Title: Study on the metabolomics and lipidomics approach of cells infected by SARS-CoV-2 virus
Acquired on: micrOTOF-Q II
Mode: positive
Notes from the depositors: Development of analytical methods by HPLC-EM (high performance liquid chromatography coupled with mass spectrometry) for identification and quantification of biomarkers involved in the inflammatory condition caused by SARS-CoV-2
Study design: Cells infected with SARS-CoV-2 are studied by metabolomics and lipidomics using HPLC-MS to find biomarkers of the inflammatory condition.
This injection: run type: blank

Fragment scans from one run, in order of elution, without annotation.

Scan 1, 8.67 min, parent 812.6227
758.5418   100%
574.2646   83%
184.0665   80%
663.0673   76%
104.1239   74%
125.0001   74%
472.1521   70%
797.6108   70%
492.3223   69%
808.9711   65%
780.5656   59%
506.4258   57%
435.1269   54%
613.3285   54%
794.6657   54%
125.0446   50%
413.1872   50%
676.3214   44%
699.5234   44%
690.4576   43%
771.4284   41%
586.3654   39%
475.1312   37%
509.1227   30%
559.7181   30%
775.5132   28%
810.0305   28%
527.3419   26%

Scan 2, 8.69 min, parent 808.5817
808.5732   100%
124.9976   73%
184.0728   32%
104.0993   16%
445.0779   11%
694.3232   11%
384.2812   10%
299.0686   9%
603.5200   9%
630.6126   9%
109.0970   9%
660.5397   9%
806.3830   9%
550.4889   9%
506.3358   8%
519.2490   8%
455.2951   8%
806.8162   8%
179.2244   7%
549.4976   7%
783.5829   7%
667.9959   7%
672.4245   7%
673.3940   7%
805.1601   7%
786.6757   7%
187.1646   6%
807.0065   6%

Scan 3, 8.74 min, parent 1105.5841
760.5817   100%
758.5636   87%
1103.5494   74%
782.5632   73%
780.5652   71%
1105.5736   63%
529.0709   57%
783.5524   55%
761.5845   43%
781.5632   43%
759.5498   35%
721.4715   31%
577.5056   30%
528.3564   25%
575.4893   24%
599.4866   21%
496.3079   19%
785.6259   19%
508.3154   18%
524.3019   18%
621.4676   18%
445.2735   17%
762.5753   17%
917.2195   17%
1102.6067   16%
454.0484   16%
353.9945   15%
498.3347   15%

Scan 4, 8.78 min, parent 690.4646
690.4700   100%
124.9939   6%
184.0684   4%
274.0471   3%
98.9738   3%
339.3360   3%
270.9460   3%
95.0497   3%
343.2527   2%
670.0366   2%
688.4136   2%
548.3420   2%
112.1243   2%
647.0250   2%
601.0296   2%
367.2668   2%
671.6815   2%
673.9352   2%
97.0949   2%
688.1856   2%
602.3997   2%
397.1920   2%
462.2940   2%
558.4064   2%
344.3209   2%
520.1788   2%
427.0869   2%
529.4241   2%

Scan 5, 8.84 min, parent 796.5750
796.5848   100%
739.4476   37%
738.4445   26%
737.4539   25%
519.3788   25%
767.8008   22%
786.5939   22%
655.6046   20%
342.3040   19%
671.4882   19%
104.0984   18%
520.3817   18%
184.0636   17%
781.5634   16%
526.3267   16%
740.4724   16%
577.5228   15%
594.8452   14%
780.5938   14%
601.3026   13%
683.3487   13%
93.0648   12%
611.3723   12%
653.5487   12%
783.5781   12%
760.5370   11%
768.1872   11%
352.1712   10%

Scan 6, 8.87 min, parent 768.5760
768.5703   100%
627.5259   30%
766.5726   20%
760.5642   19%
629.5513   14%
628.5539   12%
630.5393   9%
341.3076   6%
98.9841   6%
759.5242   6%
625.5037   6%
626.5009   5%
309.2827   4%
184.0610   4%
721.4698   4%
732.5499   4%
160.0648   4%
750.5251   4%
758.6978   4%
762.6093   4%
608.3288   4%
758.5577   4%
612.4724   3%
359.2470   3%
185.0877   3%
690.1626   3%
323.2904   3%
467.2479   3%

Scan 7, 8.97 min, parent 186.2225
130.1573   100%
145.1648   23%
131.1579   20%
119.9726   19%
98.9720   15%
128.1452   14%
159.9724   5%

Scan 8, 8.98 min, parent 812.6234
812.6253   100%
124.9984   16%
104.1026   14%
121.0583   6%
123.1108   6%
775.8905   5%
610.7037   5%
529.3231   5%
86.0886   5%
709.5589   4%
672.6134   4%
716.3870   4%
184.0692   4%
693.1320   4%
189.9676   3%
758.5766   3%
807.8279   3%
478.3286   3%
578.2760   3%
148.8100   3%
525.3651   3%
562.2985   3%
472.7352   2%
780.5919   2%
799.6174   2%
114.9388   2%
808.0081   2%
576.8837   2%

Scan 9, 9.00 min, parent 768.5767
768.5847   100%
766.5590   36%
627.5264   24%
758.5563   20%
760.5814   19%
629.5432   14%
124.9934   14%
628.5443   10%
630.5648   8%
759.5427   8%
761.5963   8%
95.0778   7%
765.5898   5%
341.3014   5%
760.7498   5%
361.2809   4%
631.5371   4%
117.0492   4%
577.5146   4%
660.9628   4%
445.2352   3%
570.0240   3%
757.6077   3%
691.0643   3%
762.6034   3%
766.8175   3%
752.5461   3%
754.5876   3%

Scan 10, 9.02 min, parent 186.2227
130.1605   100%
186.2264   21%
128.1401   18%
131.1584   15%
127.9444   6%

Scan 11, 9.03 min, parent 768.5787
768.5834   100%
627.5331   33%
766.5525   23%
124.9965   17%
628.5389   15%
758.5812   12%
760.5928   10%
629.5495   10%
184.0798   8%
630.5468   6%
123.1116   5%
761.5645   5%
721.4525   5%
759.5823   4%
104.0989   3%
105.0982   3%
342.3043   3%
402.0133   3%
754.4920   3%
109.0903   3%
146.9814   3%
734.5697   3%
495.3951   3%
724.4744   2%
756.5375   2%
626.5102   2%
760.3016   2%
390.2964   2%

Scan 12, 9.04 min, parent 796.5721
796.5782   100%
184.0679   18%
739.4641   13%
784.5743   12%
749.6964   11%
478.3675   11%
505.3429   10%
526.3229   10%
502.3140   10%
443.2207   8%
537.4388   8%
613.5292   8%
419.2166   7%
672.4601   7%
738.4689   7%
335.1591   7%
511.3650   7%
615.3024   7%
758.7791   6%
585.3240   6%
760.6392   6%
491.0040   6%
738.6216   6%
786.5953   6%
792.3679   6%
95.0718   5%
655.7393   5%
737.4275   5%

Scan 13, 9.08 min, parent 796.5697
782.5676   100%
125.0022   63%
668.4004   54%
92.0505   50%
104.1003   50%
184.0683   46%
761.6646   44%
138.0509   43%
786.5924   42%
724.9377   39%
779.6088   39%
785.6295   38%
523.2905   37%
656.6745   37%
657.5256   37%
788.5909   37%
391.1674   35%
329.8614   33%
783.5777   33%
618.5016   32%
739.4589   31%
526.3812   28%
793.1828   28%
435.2875   27%
655.5730   27%
469.2810   26%
699.0331   26%
737.4302   26%

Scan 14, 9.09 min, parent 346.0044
302.0201   100%
112.0951   73%
258.0227   43%
327.2714   35%
281.2253   24%
344.1702   23%
100.9536   22%
121.0486   22%
127.0011   21%
111.9620   20%
128.0556   19%
328.2111   18%
326.2191   17%
174.0347   12%
263.1130   11%
285.9928   9%
302.1736   7%
258.2767   6%
97.0734   5%

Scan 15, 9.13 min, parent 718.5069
718.5011   100%
716.4896   28%
577.5178   12%
578.5048   12%
104.0982   8%
125.0221   6%
184.0752   6%
579.5114   4%
479.3397   4%
715.6328   4%
439.3111   4%
489.3464   3%
577.7197   3%
672.4066   3%
516.5110   3%
578.6531   3%
715.4745   3%
647.1830   3%
673.8926   3%
575.5015   2%
464.3044   2%
655.4263   2%
707.3295   2%
712.7308   2%
589.6461   2%
642.4135   2%
263.8239   2%
355.9134   2%

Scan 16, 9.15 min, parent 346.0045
302.0140   100%
258.0192   48%
327.2712   45%
293.1964   41%
113.0899   35%
112.0970   34%
303.0338   34%
259.0395   34%
124.9883   33%
148.9726   33%
346.0082   31%
110.0838   29%
97.0669   28%
99.0896   28%
200.9750   22%
344.2663   20%
117.9484   18%
259.3253   16%
111.0518   13%

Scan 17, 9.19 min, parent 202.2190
142.1564   100%
100.1082   39%
143.1627   28%
130.1509   13%
85.9373   9%
144.1370   8%
130.0567   7%
200.0543   5%
200.1934   5%
162.9901   4%
100.9921   3%

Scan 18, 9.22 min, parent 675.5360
675.5312   100%
124.9978   16%
104.1131   10%
673.4264   8%
535.4348   7%
184.0932   7%
615.3591   5%
98.9785   5%
586.4192   5%
537.5300   4%
547.4067   4%
561.1420   4%
657.5297   4%
381.2201   3%
353.7032   3%
655.4231   3%
658.4507   3%
347.2594   3%
87.0800   3%
588.1997   3%
654.5298   3%
279.0074   2%
672.4211   2%
553.4448   2%
483.5637   2%
549.6537   2%
670.5113   2%
467.8563   2%

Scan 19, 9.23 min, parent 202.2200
100.1054   100%
142.1604   48%
143.1683   24%
200.1894   22%
161.1662   21%
144.1455   20%
101.1105   17%
103.0878   17%
144.0058   5%

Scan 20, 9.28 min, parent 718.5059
718.5057   100%
716.4823   50%
577.5005   17%
184.0728   13%
715.4733   11%
702.5314   5%
578.5140   4%
641.3879   3%
482.2623   3%
104.1056   3%
313.1843   3%
366.2260   3%
124.9912   3%
715.6851   3%
503.0723   3%
666.5972   3%
126.9999   2%
580.5037   2%
643.0010   2%
282.2639   2%
545.3561   2%
411.2344   2%
467.2497   2%
617.3459   2%
384.9955   2%
682.9297   2%
683.5781   2%
698.4149   2%

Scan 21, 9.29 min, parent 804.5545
804.5549   100%
124.9962   28%
184.0741   26%
146.9796   22%
760.5988   20%
460.1971   15%
489.2552   14%
664.6329   14%
125.1242   14%
580.5760   12%
689.4233   12%
741.7855   12%
105.0792   12%
149.1331   12%
450.3971   11%
663.7507   11%
788.7422   11%
352.1709   10%
526.3094   10%
718.5140   10%
466.8158   10%
789.5413   10%
672.5089   10%
650.4747   9%
747.5648   9%
503.3324   9%
498.2730   9%
521.3547   8%

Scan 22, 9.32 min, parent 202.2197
142.1551   100%
100.1079   54%
143.1611   11%
202.2158   5%
141.8191   3%

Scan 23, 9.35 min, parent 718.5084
718.5027   100%
716.4763   34%
184.0775   17%
577.5083   15%
124.9923   12%
578.5250   11%
715.4582   8%
579.4953   7%
650.4285   5%
104.1136   5%
364.1857   4%
125.9997   4%
143.0110   4%
699.5367   4%
366.0011   4%
578.7259   4%
612.9528   3%
280.2492   3%
284.2721   3%
370.1788   3%
465.3347   3%
466.3093   3%
351.2385   3%
672.5105   3%
700.5595   3%
367.2816   3%
333.1971   3%
673.4650   3%

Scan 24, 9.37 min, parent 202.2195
142.1631   100%
100.1100   47%
143.1578   35%
102.0831   25%
97.9346   18%
142.0936   6%
143.9552   6%
101.0990   2%

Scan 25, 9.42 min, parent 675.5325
675.5331   100%
124.9970   35%
184.0664   28%
655.3978   6%
478.3279   5%
404.7179   4%
417.2149   4%
535.4254   4%
629.9396   4%
660.4089   3%
674.0234   3%
104.1075   3%
109.1014   3%
610.0718   3%
658.5828   3%
574.6333   3%
497.3355   3%
625.2578   2%
673.9004   2%
672.3867   2%
526.3318   2%
672.8718   2%
673.4429   2%
98.9904   2%
673.5829   2%
598.6099   2%
662.4121   2%
672.5031   2%

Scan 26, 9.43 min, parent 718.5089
718.5036   100%
716.4748   37%
577.5081   16%
184.0692   10%
124.9966   10%
465.3304   7%
578.4825   5%
657.4346   4%
716.6690   4%
509.8380   4%
104.1086   3%
699.5245   3%
185.0765   3%
96.0815   3%
653.4339   3%
491.3304   3%
580.5543   3%
658.4250   3%
672.3969   2%
599.4262   2%
338.2654   2%
674.4572   2%
576.4880   2%
586.3709   2%
479.0908   2%
575.5419   2%
472.7871   2%
639.4435   2%

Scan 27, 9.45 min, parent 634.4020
634.4045   100%
124.9970   18%
184.0626   14%
357.0814   8%
344.0197   8%
554.1946   7%
337.2645   6%
573.2241   6%
493.4089   5%
264.2524   4%
495.5089   4%
422.4246   4%
185.7866   3%
559.2877   3%
46.0435   3%
511.3783   3%
343.7954   3%
510.6905   3%
496.1122   2%
340.9289   2%
414.0675   2%
631.1307   2%
185.2346   1%
105.9858   1%
279.9679   1%

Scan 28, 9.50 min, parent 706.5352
706.5327   100%
704.4843   23%
125.0017   14%
650.4167   12%
703.5203   11%
104.1068   9%
329.1136   8%
647.0051   7%
704.7677   6%
384.1524   5%
685.8615   5%
527.3763   5%
109.0944   5%
286.3343   5%
700.4620   4%
570.3133   4%
689.4804   4%
673.4086   4%
647.3620   4%
690.0027   4%
666.2255   4%
359.0736   3%
688.4989   3%
184.0994   3%
343.2997   3%
703.8574   3%
681.4737   2%
663.5063   2%

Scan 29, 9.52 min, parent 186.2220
130.1561   100%
131.1630   15%
132.0140   6%

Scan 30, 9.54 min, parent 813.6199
813.6193   100%
758.5485   24%
184.0778   15%
125.0086   15%
105.1112   9%
759.5602   9%
798.3143   9%
502.3194   7%
126.0085   7%
601.4434   7%
319.2949   6%
185.0877   6%
481.1466   6%
514.4572   6%
505.4087   5%
432.3381   5%
470.0197   4%
605.3956   4%
759.3141   3%
512.5637   3%
759.7291   3%
782.5569   3%
754.4900   3%
436.1878   2%
487.8533   2%
758.0872   2%
809.9552   2%
757.7405   1%

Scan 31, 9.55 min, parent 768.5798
768.5831   100%
766.5632   16%
760.5667   13%
629.5333   13%
627.5259   11%
124.9978   9%
758.5493   9%
95.0812   9%
628.5435   7%
184.0701   5%
630.5468   5%
98.9803   4%
631.5685   3%
759.5662   3%
109.0933   2%
107.0811   2%
128.9959   2%
313.2712   2%
104.0997   2%
492.3471   2%
707.2906   2%
97.0987   2%
495.3927   2%
749.3999   2%
105.0655   2%
723.4806   2%
656.3040   2%
692.4850   2%

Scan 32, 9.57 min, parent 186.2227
130.1555   100%
128.1378   48%
129.4859   6%
116.6103   4%
129.0527   3%
132.7714   3%
130.4007   2%

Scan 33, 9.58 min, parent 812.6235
812.6246   100%
185.0905   8%
124.9944   7%
758.5483   5%
184.0708   5%
104.1145   5%
105.1162   4%
546.8945   4%
341.3054   4%
479.3021   3%
671.5751   3%
654.2285   3%
810.1256   3%
98.9773   3%
502.3207   3%
415.2549   3%
808.4395   3%
679.5959   3%
506.3441   2%
810.0058   2%
582.6310   2%
580.4055   2%
357.4145   2%
759.5187   2%
808.2056   2%
797.6252   2%
808.8932   2%
503.5909   2%

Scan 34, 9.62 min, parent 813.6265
813.6174   100%
758.5585   22%
184.0716   13%
232.9165   13%
796.5338   7%
672.4260   7%
799.6094   6%
580.3936   6%
577.4937   5%
782.5942   5%
808.7916   5%
758.9482   5%
530.3406   4%
809.4515   4%
124.9904   4%
798.5967   4%
98.9694   4%
679.4694   3%
555.1909   3%
759.5506   3%
797.6254   3%
810.1522   3%
126.0924   2%
758.2416   2%
129.8489   2%
760.5977   2%
779.2736   2%
262.2860   2%

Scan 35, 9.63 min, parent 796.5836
124.9965   100%
740.4246   86%
781.5509   75%
739.5009   70%
655.5562   62%
670.4575   61%
769.4162   57%
104.1231   56%
109.1128   52%
656.5412   52%
695.1808   48%
720.3680   43%
787.5716   43%
519.3925   41%
737.4592   41%
782.5204   41%
650.5721   39%
502.3168   38%
698.5637   38%
615.4472   35%
759.5519   34%
742.5974   33%
786.6368   33%
696.0162   30%
783.6061   29%
627.5100   27%
184.0709   24%
755.7556   24%

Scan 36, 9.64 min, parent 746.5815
746.5887   100%
603.5271   79%
604.5361   44%
744.5527   22%
605.5320   14%
743.5541   12%
184.0697   9%
306.2829   6%
109.0983   5%
125.9965   4%
359.2393   4%
95.0757   4%
507.3731   4%
125.0142   3%
467.3473   3%
564.2364   3%
735.8658   3%
390.2733   3%
482.3289   3%
119.0838   3%
741.5497   3%
310.3116   3%
104.1013   3%
98.9812   3%
608.5579   3%
365.1933   2%
483.3333   2%
683.4232   2%

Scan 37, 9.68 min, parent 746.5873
603.5261   100%
746.5899   88%
604.5288   46%
744.5307   21%
605.5366   19%
125.0027   8%
359.2642   6%
744.7938   6%
95.0754   6%
743.5578   6%
306.2659   5%
606.6585   5%
104.1030   4%
712.4547   4%
482.3305   4%
678.4301   3%
730.0605   3%
417.0152   3%
105.0642   3%
98.9830   3%
117.0724   3%
109.1266   3%
465.3119   3%
468.3562   2%
562.5574   2%
460.2817   2%
478.2417   2%
341.3163   2%

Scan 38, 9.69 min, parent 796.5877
796.5829   100%
184.0716   21%
124.9992   18%
739.4575   10%
737.4736   10%
655.5513   9%
225.9458   8%
478.3380   7%
656.5504   7%
339.2832   7%
540.2585   6%
749.2248   6%
786.6210   6%
95.0729   6%
760.5688   6%
465.2629   5%
653.5852   5%
761.6079   5%
537.2520   5%
537.3817   5%
738.4360   5%
519.5651   4%
780.5462   4%
367.2799   4%
482.3639   4%
656.3326   4%
675.5280   4%
657.5616   4%

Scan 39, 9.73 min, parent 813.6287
758.5637   100%
105.1041   31%
259.2169   27%
184.0711   25%
799.5945   23%
289.9870   21%
339.2850   20%
759.5790   20%
648.4735   18%
783.5617   15%
798.5761   15%
620.4150   13%
810.4612   13%
795.6870   11%
129.0702   9%
381.9340   9%
796.4836   8%
810.1900   8%
810.7056   8%
530.0482   8%
399.8842   7%
807.2128   7%
445.6931   6%
808.9718   6%
185.0609   5%
473.0582   4%

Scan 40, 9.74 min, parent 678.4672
678.4679   100%
676.4481   20%
184.0783   8%
104.0987   7%
124.9974   5%
98.9824   3%
91.9399   3%
496.3472   3%
675.5308   3%
340.9431   3%
660.0151   3%
663.4371   3%
537.5215   3%
347.0088   3%
658.5157   3%
404.9405   2%
535.4025   2%
536.4301   2%
311.1451   2%
86.0847   2%
570.0889   2%
645.0314   2%
226.2202   1%
645.7794   1%
676.7023   1%
499.3410   1%
640.4921   1%
363.9601   1%

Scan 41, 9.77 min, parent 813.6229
813.6197   100%
125.0010   20%
758.5715   14%
184.0829   13%
186.0827   10%
423.4145   8%
403.0828   7%
425.2771   7%
745.5240   7%
98.9606   6%
273.2398   6%
399.2366   6%
477.0756   6%
809.7415   6%
507.3718   6%
797.4934   5%
760.6108   4%
783.5734   4%
759.7382   4%
759.4594   3%
757.5241   2%
788.5385   2%
809.0103   2%
177.0019   2%
759.2701   2%
780.5816   2%
561.7457   1%
759.0671   1%

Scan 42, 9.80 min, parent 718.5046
718.5037   100%
716.4847   24%
124.9932   15%
577.5106   14%
184.0641   10%
104.1066   8%
578.5273   6%
465.3108   5%
275.1535   4%
633.4399   4%
95.0910   3%
466.3506   3%
699.5643   3%
185.0895   3%
575.5311   3%
399.0482   2%
643.1528   2%
265.2712   2%
374.1635   2%
713.5219   2%
715.4399   2%
716.7928   2%
473.3287   2%
439.3679   2%
462.2781   2%
714.7598   2%
579.4930   1%
472.9942   1%

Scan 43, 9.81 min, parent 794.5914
184.0667   100%
782.6066   79%
780.5393   72%
653.5845   69%
758.5596   53%
655.5699   50%
738.4905   47%
104.1148   46%
346.3076   46%
760.6104   46%
313.2732   43%
739.4578   43%
124.9938   38%
326.3224   35%
779.1565   33%
357.2793   30%
626.8430   30%
295.0922   30%
575.5026   30%
412.2733   29%
722.4823   28%
600.5162   27%
654.5433   25%
737.4493   25%
745.4613   25%
760.8314   25%
789.5983   23%
677.5489   23%

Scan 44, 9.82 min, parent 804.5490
125.0005   100%
184.0865   89%
146.9822   88%
107.0926   80%
123.0808   44%
746.5309   43%
749.4771   37%
747.4979   36%
526.0441   34%
634.4244   34%
788.5130   34%
431.2209   33%
113.1147   31%
683.3646   31%
330.3165   30%
105.1060   29%
447.3226   28%
621.4664   28%
728.4384   28%
361.2551   27%
526.3206   27%
115.0467   25%
98.9459   24%
799.5375   24%
335.1794   23%
637.5349   23%
746.6632   22%
786.6246   22%

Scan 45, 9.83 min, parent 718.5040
718.5068   100%
716.4772   39%
578.5262   6%
184.0728   5%
98.9853   5%
113.0893   4%
466.3651   3%
641.6166   3%
655.4109   3%
715.4803   3%
707.4622   3%
124.9928   3%
490.3454   3%
439.3307   3%
283.0143   3%
465.3592   3%
701.5377   3%
105.1089   2%
104.1014   2%
442.7231   2%
422.2012   2%
714.8421   2%
715.9036   2%
330.8844   2%
622.4178   2%
666.4431   2%
672.4141   2%
716.9346   2%

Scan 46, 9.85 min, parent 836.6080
836.6094   100%
104.1094   50%
577.5177   49%
782.5607   41%
468.9167   20%
478.3000   20%
184.0811   19%
673.4460   19%
417.7292   17%
124.9893   17%
177.9000   17%
656.5012   15%
555.3219   14%
832.9223   14%
277.0096   13%
579.5157   11%
339.4080   10%
829.2067   10%
578.5194   10%
576.4690   9%
578.3674   9%
834.6406   9%
249.0115   8%
507.3641   7%
572.0654   7%
560.8700   6%
588.0134   5%
795.9659   5%

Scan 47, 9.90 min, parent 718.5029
718.5013   100%
716.4758   30%
104.1023   6%
578.5209   5%
577.5013   5%
465.3473   5%
184.0700   4%
672.4280   3%
125.0049   3%
634.5732   3%
715.4641   3%
715.7227   3%
308.2789   3%
105.0795   2%
478.3269   2%
596.3293   2%
264.2504   2%
600.3839   2%
185.1068   2%
439.2664   2%
673.4107   2%
700.4214   2%
125.9906   2%
484.8843   2%
340.2861   2%
420.2440   2%
424.3108   2%
524.4535   2%

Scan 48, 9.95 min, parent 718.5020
718.5010   100%
716.4839   30%
577.4948   9%
124.9985   8%
104.1061   4%
184.0759   4%
465.3385   4%
715.4667   4%
578.4946   3%
121.1425   3%
708.7384   3%
121.0633   3%
98.9878   2%
319.2099   2%
687.0090   2%
339.2032   2%
86.0925   2%
309.3016   2%
534.1315   2%
126.9985   2%
503.3531   2%
535.4823   2%
361.1969   2%
575.4897   2%
677.3560   2%
436.2959   2%
451.3328   2%
612.0627   2%

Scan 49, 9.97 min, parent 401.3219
295.2209   100%
277.2163   74%
296.2271   46%
366.2924   32%
365.3044   29%
95.0735   22%
91.0524   20%
107.0803   19%
343.2049   17%
105.0610   14%
278.2066   14%
296.8155   12%
381.8393   10%
294.0656   10%
297.8345   9%
110.0905   7%
298.0699   7%
95.0211   6%
94.0989   5%
382.4687   4%
276.9789   4%

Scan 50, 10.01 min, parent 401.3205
295.2231   100%
277.2161   29%
366.3013   20%
365.2892   18%
97.0977   15%
296.2331   12%
327.1920   12%
297.2318   11%
184.0656   10%
279.9940   10%
131.0688   10%
342.0189   10%
364.2014   9%
281.0448   8%
299.8707   7%
388.7784   6%
280.9533   6%
72.0592   6%
276.9285   6%
278.2031   5%
365.0481   5%
259.1697   4%
278.3270   4%
80.0669   3%
364.8115   2%

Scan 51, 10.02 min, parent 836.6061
836.6161   100%
577.5269   73%
184.0815   56%
782.5763   37%
575.4977   27%
714.2999   26%
109.1037   25%
314.3900   23%
156.0953   22%
439.2929   20%
440.2650   20%
770.9137   20%
820.5424   20%
338.2672   18%
576.4822   16%
593.6744   16%
827.2839   11%
783.9398   10%
562.8131   8%
331.9153   5%
384.0301   5%
589.7906   4%
450.2023   4%
